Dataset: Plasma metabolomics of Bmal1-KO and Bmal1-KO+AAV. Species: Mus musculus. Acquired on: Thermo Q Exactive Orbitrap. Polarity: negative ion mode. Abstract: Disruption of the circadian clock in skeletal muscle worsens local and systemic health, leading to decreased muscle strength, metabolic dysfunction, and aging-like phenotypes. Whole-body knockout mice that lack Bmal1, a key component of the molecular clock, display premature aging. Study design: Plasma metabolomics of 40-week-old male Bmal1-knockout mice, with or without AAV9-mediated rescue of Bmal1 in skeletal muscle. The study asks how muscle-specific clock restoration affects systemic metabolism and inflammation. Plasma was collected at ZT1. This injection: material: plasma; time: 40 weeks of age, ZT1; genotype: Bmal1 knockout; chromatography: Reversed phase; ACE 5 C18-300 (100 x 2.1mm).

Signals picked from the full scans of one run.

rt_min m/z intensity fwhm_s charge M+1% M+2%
0.77 195.051 1.1e6 4 - - -
0.78 145.062 3.5e7 2 1 6 1
0.78 262.975 2.2e6 2 - - -
0.78 241.921 1.4e6 2 - - -
0.78 325.124 1.3e6 2 1 14 -
0.78 176.009 1.0e6 3 - - -
0.78 223.045 9.2e5 2 - - -
0.78 197.940 9.2e5 2 - - -
0.78 127.051 8.8e5 2 - - -
0.78 181.038 7.6e5 2 - - -
0.78 80.974 6.4e6 4 1 1 -
0.78 166.860 3.7e6 3 - - -
0.78 318.937 1.6e6 2 - - -
0.78 170.855 1.4e6 3 - - -
0.78 193.035 7.5e5 3 - - -
0.78 168.857 3.7e6 3 - - -
0.78 213.017 3.1e6 3 - - -
0.78 214.700 9.5e5 2 - - -
0.79 215.033 4.3e8 3 1 7 32
0.79 218.032 9.9e6 3 1 21 2
0.79 118.051 6.6e6 3 1 6 -
0.79 215.360 1.3e6 2 1 5 33
0.79 82.971 2.8e6 4 - - -
0.80 367.105 2.5e7 2 1 14 3
0.80 366.108 6.2e6 2 - - -
0.81 442.676 8.6e5 6 - - -
0.81 576.564 8.2e5 5 - - -
0.81 241.029 3.6e6 2 1 13 34
0.81 240.032 9.8e5 2 - - -
0.81 91.003 9.2e5 2 - - -
0.81 205.052 8.0e5 2 - - -
0.81 124.991 2.8e6 4 - - -
0.81 88.987 2.2e6 1 - - -
0.81 119.947 1.6e6 3 - - -
0.81 257.054 3.9e6 2 - - -
0.81 146.046 2.1e6 3 1 7 -
0.81 165.040 1.7e6 4 1 7 -
0.82 242.051 2.3e6 2 1 7 -
0.82 259.051 1.1e6 2 - - -
0.82 292.072 1.1e6 3 - - -
0.82 323.078 2.3e6 2 1 12 -
0.82 163.025 4.4e6 3 1 6 2
0.82 139.984 7.5e5 2 - - -
0.83 91.003 1.5e6 1 - - -
0.83 256.059 1.5e6 5 - - -
0.83 88.987 2.6e6 1 - - -
0.83 235.062 9.6e5 1 1 5 -
0.83 174.088 2.3e7 3 1 7 1
0.83 131.082 3.7e6 2 1 6 -
0.83 232.047 3.2e6 3 1 6 34
0.83 210.065 2.9e6 3 1 7 33
0.83 290.005 1.4e6 3 1 7 66
0.83 347.964 9.5e5 3 1 8 93
0.84 135.030 1.6e7 3 1 5 1
0.84 89.024 2.4e6 13 - - -
0.85 126.905 2.9e7 2 - - -
0.85 88.987 2.1e6 1 - - -
0.85 161.009 9.3e5 3 1 3 -
0.86 214.996 2.0e6 3 1 5 33
0.86 157.036 9.6e7 3 1 4 1
0.86 162.839 1.4e6 4 - - -
0.86 160.842 1.4e6 5 - - -
0.86 193.013 1.1e7 2 1 4 32
0.86 114.031 2.3e6 3 1 4 2
0.86 158.033 1.3e6 2 - - -
0.86 129.019 1.2e6 7 - - -
0.86 274.951 1.1e6 3 1 6 16
0.87 272.954 1.8e6 3 - - -
0.88 191.020 1.6e6 3 1 8 -
0.88 82.954 1.4e6 3 - - -
0.88 152.002 8.9e5 3 - - -
0.89 174.046 1.1e6 2 - - -
0.89 176.042 7.6e5 2 - - -
0.89 199.038 6.8e7 3 1 7 33
0.89 195.811 1.5e6 8 - - -
0.90 209.066 5.5e6 3 1 8 -
0.90 197.808 1.7e6 9 1 3 -
0.90 105.019 5.9e6 3 1 3 1
0.90 162.978 1.1e6 3 - - -
0.91 199.805 8.2e5 8 - - -
0.94 187.047 1.5e6 3 1 7 -
0.94 269.054 9.9e6 2 1 9 31
0.94 233.077 2.2e6 2 1 9 -
0.94 393.005 2.0e6 2 1 11 32
0.94 357.028 1.1e6 2 1 13 -
0.95 377.085 2.7e6 2 1 14 30
0.95 149.045 2.4e6 3 1 5 -
0.95 91.003 2.0e6 7 - - -
0.95 351.021 1.6e6 2 1 13 9
0.95 258.074 1.0e6 2 1 8 30
0.95 88.987 2.6e6 7 1 3 -
0.95 160.061 3.0e6 2 1 7 -
0.95 133.992 1.2e6 2 - - -
0.95 188.020 8.9e5 2 - - -
0.96 313.065 2.7e7 14 1 11 2
0.96 130.062 5.9e6 2 1 4 -
0.96 215.067 4.3e6 2 1 9 -
0.96 329.038 2.7e6 4 1 11 8
0.96 166.039 2.0e6 2 1 5 37
0.96 88.040 2.6e6 3 1 4 -
0.96 444.135 1.5e6 2 1 18 -
0.97 315.041 1.1e7 4 - - -
0.97 343.994 7.0e6 4 1 14 3
0.97 643.110 9.2e5 11 - - -
0.97 736.225 1.2e6 3 - - -
0.97 316.044 1.3e6 4 1 21 -
0.98 261.073 7.4e5 8 - - -
0.98 91.003 2.2e6 2 - - -
0.98 201.088 1.3e6 7 - - -
0.99 291.083 6.9e8 7 1 11 2
0.99 605.155 1.6e7 9 1 23 -
0.99 583.173 4.2e6 6 1 26 7
0.99 291.602 1.6e6 2 1 12 -
0.99 290.558 7.5e5 1 - - -
0.99 621.129 1.8e6 9 1 29 15
1.00 88.987 2.6e6 2 - - -
1.00 91.003 2.2e6 1 - - -
1.00 335.047 8.8e6 6 1 11 2
1.00 389.050 2.4e6 8 - - -
1.02 744.278 2.3e6 2 1 30 9
1.02 146.082 8.1e5 3 - - -
1.02 452.188 2.5e6 2 1 21 -
1.02 196.074 1.2e6 2 1 5 36
1.02 766.260 1.1e6 3 1 33 -
1.02 352.995 1.1e6 4 - - -
1.03 897.247 1.0e6 6 1 41 -
1.03 919.227 1.9e6 8 - - -
1.03 607.162 9.6e5 8 - - -
1.04 119.035 1.4e7 4 1 5 1
1.04 166.018 6.3e6 3 1 5 -
1.04 458.108 3.9e6 2 1 18 6
1.05 163.025 8.0e5 5 - - -
1.06 247.094 8.4e5 8 1 10 -
1.06 87.008 2.4e6 6 - - -
1.07 627.137 3.4e6 11 1 24 6
1.07 649.119 1.2e6 7 1 27 -
1.10 92.927 9.3e5 1 - - -
1.11 231.941 7.7e5 4 - - -
1.13 351.021 9.0e5 9 - - -
1.15 133.014 2.7e7 3 1 4 1
1.15 115.003 3.6e6 3 1 5 -
1.16 92.927 1.8e6 8 - - -
1.16 94.925 1.2e6 7 - - -
1.16 91.003 2.7e6 16 - - -
1.16 393.005 7.6e5 9 1 15 35
1.17 144.030 5.6e6 3 1 6 -
1.17 196.072 3.7e6 2 1 10 -
1.17 126.020 2.6e6 3 1 6 -
1.17 273.074 1.6e6 3 1 10 26
1.17 160.025 1.3e6 3 1 5 -
1.17 146.046 1.8e7 3 1 5 1
1.17 173.056 1.5e6 3 - - -
1.18 184.059 2.5e6 4 1 7 -
1.18 172.073 9.1e5 3 1 8 -
1.18 116.072 1.7e7 4 1 6 -
1.19 215.032 1.1e7 4 1 7 33
1.19 199.037 1.1e6 4 1 8 31
1.19 102.956 1.4e6 10 - - -
1.19 124.991 8.3e5 2 - - -
1.19 161.045 8.0e5 10 1 7 -
1.20 191.019 3.9e6 3 1 7 2
1.20 88.988 5.1e6 292 1 2 -
1.20 125.018 3.1e6 3 - - -
1.20 228.081 2.8e6 3 1 10 5
1.20 264.058 1.3e6 3 1 10 37
1.20 261.109 7.5e5 3 1 9 -
1.21 152.986 4.0e6 3 1 3 4
1.22 112.985 5.2e7 3 1 2 -
1.22 119.035 1.2e7 3 1 4 1
1.23 151.007 8.7e5 2 1 4 -
1.23 176.993 8.0e5 3 - - -
1.23 103.003 1.1e6 3 1 4 -
1.27 203.067 8.3e5 3 - - -
1.27 155.010 3.8e6 3 1 6 -
1.28 146.983 4.9e6 6 1 4 33
1.28 111.020 1.9e6 3 - - -
1.28 174.088 1.8e6 3 1 7 -
1.28 175.024 1.1e6 3 - - -
1.28 173.056 9.9e5 3 1 8 -
1.29 146.082 2.5e6 4 1 8 -
1.29 217.011 1.3e6 5 - - -
1.29 116.035 7.8e6 4 1 5 -
1.29 228.048 9.2e5 4 1 7 -
1.29 187.041 4.5e6 4 - - -
1.30 91.003 1.7e6 3 - - -
1.30 186.045 1.2e6 4 - - -
1.30 201.038 2.0e7 6 1 7 1
1.31 89.024 3.4e8 5 1 3 1
1.32 96.960 1.0e6 50 - - -
1.33 87.008 1.2e6 5 - - -
1.34 131.046 8.9e6 2 1 4 -
1.34 88.040 3.0e6 2 - - -
1.34 243.059 2.0e6 2 1 8 -
1.34 221.077 1.3e6 2 1 8 -
1.34 167.023 8.2e5 3 1 9 43
1.36 278.124 1.2e7 2 1 13 2
1.36 188.092 4.2e6 2 1 9 1
1.36 390.137 1.3e6 2 1 15 4
1.37 314.101 1.8e6 2 1 12 34
1.38 157.012 3.4e6 9 1 5 1
1.41 187.108 1.6e6 3 1 8 1
1.41 255.984 1.4e6 4 1 12 -
1.42 254.981 1.9e7 4 - - -
1.43 187.072 1.8e6 3 1 8 1
1.50 215.032 8.7e5 3 - - -
1.51 260.057 1.1e6 4 1 8 4
1.51 278.124 2.0e6 3 1 12 -
1.51 111.020 9.7e6 3 1 5 -
1.51 216.031 4.9e6 4 1 5 4
1.51 206.002 9.6e5 4 1 5 35
1.52 148.044 3.0e7 3 1 5 5
1.52 319.076 8.7e5 3 1 13 9
1.52 394.128 1.9e6 3 1 16 5
1.53 281.054 5.3e6 3 1 10 32
1.53 245.077 2.2e6 3 1 10 2
1.54 175.072 6.9e6 3 1 7 1
1.55 132.066 1.5e6 3 1 5 -
1.59 243.062 1.5e7 4 1 10 1
1.60 311.049 9.4e5 3 1 11 -
1.73 139.051 8.1e5 3 1 7 -
1.75 242.078 5.9e6 3 1 10 1
1.75 173.056 5.9e6 4 1 7 1
1.75 288.083 2.1e6 3 1 12 -
1.75 130.051 9.9e5 4 1 5 -
1.75 265.092 7.9e5 3 1 11 2
1.77 173.986 8.0e5 3 1 5 5
1.77 129.019 1.2e6 4 1 6 -
1.78 346.055 1.1e6 4 1 12 2
1.80 203.997 9.8e5 3 1 6 5
1.86 174.956 8.7e5 25 - - -
1.90 160.061 1.4e6 4 1 7 1
1.95 279.059 9.1e5 2 1 11 2
1.95 196.022 2.3e6 3 1 6 1
1.95 128.035 3.9e7 3 1 5 1
1.96 318.045 1.7e6 3 1 11 1
1.99 167.021 1.1e8 4 1 5 1
1.99 335.049 3.4e7 3 1 12 2
1.99 168.018 1.4e6 4 - - -
1.99 357.031 6.8e6 3 1 12 2
2.01 235.008 2.0e6 5 1 6 1
2.06 191.019 4.5e6 4 1 7 1
2.06 130.051 6.9e6 4 1 5 -
2.06 198.038 7.8e5 4 1 7 1
2.09 151.007 2.3e6 4 1 4 4
2.11 137.035 2.4e6 3 1 7 1
2.13 174.956 8.4e5 14 - - -
2.20 343.994 1.3e6 1 1 15 2
2.27 130.087 1.6e7 6 1 6 -
2.27 198.074 2.9e6 8 1 7 -
2.28 547.328 1.2e6 6 1 30 6
2.29 389.187 1.0e6 5 1 18 3
2.29 350.181 1.7e6 3 1 17 -
2.29 103.040 7.5e7 4 1 4 1
2.30 229.069 3.1e6 4 1 9 1
2.30 265.092 8.3e6 4 1 12 2
2.30 171.027 6.9e6 6 1 5 1
2.30 323.134 9.4e5 4 1 16 3
2.30 255.064 8.3e5 4 1 11 -
2.33 272.088 1.7e6 5 1 11 2
2.33 226.083 1.1e6 5 1 10 2
2.38 188.056 7.8e5 4 1 8 1
2.39 216.098 8.1e5 4 1 9 1
2.41 130.051 3.2e6 4 1 6 1
2.43 121.044 8.5e6 3 1 4 1
2.49 229.069 3.9e6 7 1 9 -
2.49 201.124 1.6e6 2 1 9 -
2.50 117.019 7.9e6 5 1 5 1
2.50 171.027 6.0e6 10 1 6 1
2.51 103.040 6.3e7 8 1 5 1
2.51 215.073 1.9e6 4 1 10 -
2.51 73.029 1.7e6 4 1 4 -
2.52 181.036 1.2e6 3 1 8 -
2.53 249.007 5.5e6 5 1 9 4
2.53 159.030 1.4e6 5 - - -
2.53 130.087 3.9e7 10 1 6 -
2.56 547.328 1.7e6 10 1 29 6
2.58 283.163 7.7e5 10 1 14 -
2.58 145.062 1.2e6 4 1 6 -
2.58 198.074 6.6e6 12 1 8 1
2.60 185.056 2.1e6 5 1 8 1
2.60 462.240 8.0e5 11 1 22 4
2.71 189.040 5.3e6 4 1 8 1
2.80 171.041 7.9e5 4 1 7 -
2.81 188.002 8.8e5 4 1 6 4
2.88 292.140 1.3e6 6 1 14 2
3.05 311.049 8.0e5 4 1 12 -
3.05 243.062 1.2e7 5 1 10 2
3.05 289.067 4.6e6 5 1 11 -
3.05 279.038 1.4e6 6 1 10 32
3.05 333.093 7.6e5 5 1 15 3
3.14 227.078 2.2e6 5 1 8 1
3.18 292.140 2.6e6 6 1 13 2
3.18 202.108 1.1e6 6 1 10 1
3.20 189.088 1.3e6 5 1 8 1
3.24 115.040 1.1e7 11 1 6 -
3.26 183.027 1.3e6 12 1 7 1
3.32 161.045 1.3e6 6 1 7 1
3.44 265.092 2.1e6 5 1 11 2
3.54 342.119 8.2e5 4 1 18 4
3.55 180.066 8.5e7 5 1 10 1
3.55 186.086 5.0e6 5 1 4 -
3.55 292.140 1.8e6 7 1 14 -
3.55 361.140 1.2e6 4 1 22 3
3.55 389.142 1.1e6 6 1 15 -
3.55 202.108 8.0e5 6 - - -
3.56 383.122 1.1e7 6 1 21 3
3.57 237.091 7.6e5 4 1 9 4
3.58 248.053 4.1e6 10 1 11 -
3.63 263.023 1.8e6 4 - - -
4.03 279.995 8.8e5 6 1 10 8
4.11 142.051 1.4e6 6 1 7 1
4.38 117.056 5.7e6 5 1 6 1
4.38 185.043 1.6e6 6 1 6 1
4.59 144.066 8.9e5 7 1 7 1
4.79 263.043 1.1e6 8 1 10 32
4.80 227.067 5.6e6 6 1 10 1
4.80 273.072 5.5e6 6 1 11 2
4.80 174.956 1.2e6 161 1 4 -
5.04 131.035 1.3e6 6 1 5 1
5.28 117.056 3.8e6 7 1 6 1
5.67 117.056 1.6e6 7 1 6 1
5.86 202.072 3.5e6 5 1 9 1
5.87 182.046 1.8e6 4 1 9 1
6.03 117.056 7.5e5 9 1 6 -
6.04 245.114 1.1e6 3 1 10 1
6.19 117.055 5.1e7 4 1 6 1
6.19 257.100 3.9e6 4 1 11 2
6.19 185.043 3.7e6 5 1 6 1
6.19 245.114 7.5e5 3 1 10 1
6.31 164.071 1.4e8 4 1 10 1
6.31 170.091 7.7e6 4 1 3 1
6.31 351.132 2.5e6 4 1 20 3
6.31 147.045 2.2e6 4 1 9 -
6.31 683.265 1.5e6 4 1 40 -
6.31 203.002 1.1e6 3 1 8 -
6.31 232.059 1.3e7 5 1 11 1
6.32 300.046 8.8e5 6 1 13 -
6.36 315.083 9.4e5 2 1 13 3
6.39 347.098 2.3e6 3 1 16 3
6.43 326.124 8.9e5 4 1 17 2
6.44 171.066 1.8e6 3 1 9 1
6.50 116.072 2.1e6 3 1 6 -
6.50 159.077 1.6e6 3 1 6 -
6.55 190.051 1.4e6 3 1 11 1
6.56 207.077 1.8e6 3 1 11 1
6.70 287.088 1.6e7 3 1 12 2
6.70 241.083 1.2e7 3 1 11 2
6.70 277.059 2.3e6 3 1 13 32
6.70 460.193 1.7e6 2 1 23 5
6.70 218.103 3.3e7 2 1 10 1
6.70 286.090 2.8e6 3 - - -
6.78 130.087 1.7e6 3 1 6 -
6.88 188.986 1.1e7 6 1 6 4
6.93 179.035 8.7e5 13 1 10 -
6.96 129.056 4.4e7 5 1 6 -
6.96 197.043 2.9e6 5 1 8 1
6.97 281.100 9.3e5 3 1 13 2
7.14 156.067 7.6e5 3 1 8 -
7.15 226.069 2.5e6 3 1 9 1
7.15 158.082 2.5e7 3 1 8 1
7.18 145.050 2.6e6 3 1 7 1
7.18 233.012 8.7e5 3 1 9 10
7.25 174.956 1.2e6 85 1 4 -
7.25 158.082 2.6e6 3 1 8 1
7.26 261.007 1.1e6 3 1 10 4
7.28 373.034 8.1e5 3 1 15 -
7.30 240.978 2.8e6 5 1 8 -
7.30 172.991 1.9e8 4 1 6 5
7.30 93.033 2.2e6 3 1 7 -
7.30 162.839 2.0e6 3 1 3 -
7.30 197.808 1.0e6 2 - - -
7.30 195.810 8.5e5 2 - - -
7.31 392.047 1.6e6 3 - - -
7.32 160.842 2.1e6 3 - - -
7.32 156.066 1.9e6 3 1 8 -
7.32 368.971 4.6e6 5 1 15 -
7.33 217.017 1.0e6 2 1 9 6
7.35 194.045 1.1e6 2 1 10 -
7.39 313.056 1.2e6 2 1 14 3
7.39 216.981 1.1e6 3 1 8 3
7.43 190.054 1.2e6 3 1 8 5
7.47 158.082 8.5e5 3 1 7 -
7.50 259.129 4.4e6 3 1 12 2
7.50 246.991 1.7e6 4 1 9 4
7.58 129.056 6.5e7 4 1 6 -
7.58 197.043 3.8e6 5 1 8 1
7.58 281.100 1.6e6 3 1 14 2
7.61 230.996 1.8e7 2 1 9 4
7.61 252.978 1.7e6 3 1 9 5
7.65 181.050 3.6e7 2 1 10 1
7.65 293.078 4.9e6 2 1 14 2
7.65 249.038 3.0e6 3 1 11 2
7.65 385.090 1.7e6 2 1 21 4
7.65 151.040 8.5e5 3 1 9 -
7.66 261.007 1.8e6 2 1 10 4
7.67 246.991 1.1e6 3 1 9 5
7.75 177.053 1.6e6 2 1 9 -
7.76 109.066 1.6e6 3 1 8 -
7.78 222.077 1.4e7 2 1 12 1
7.78 172.991 1.3e6 4 1 10 -
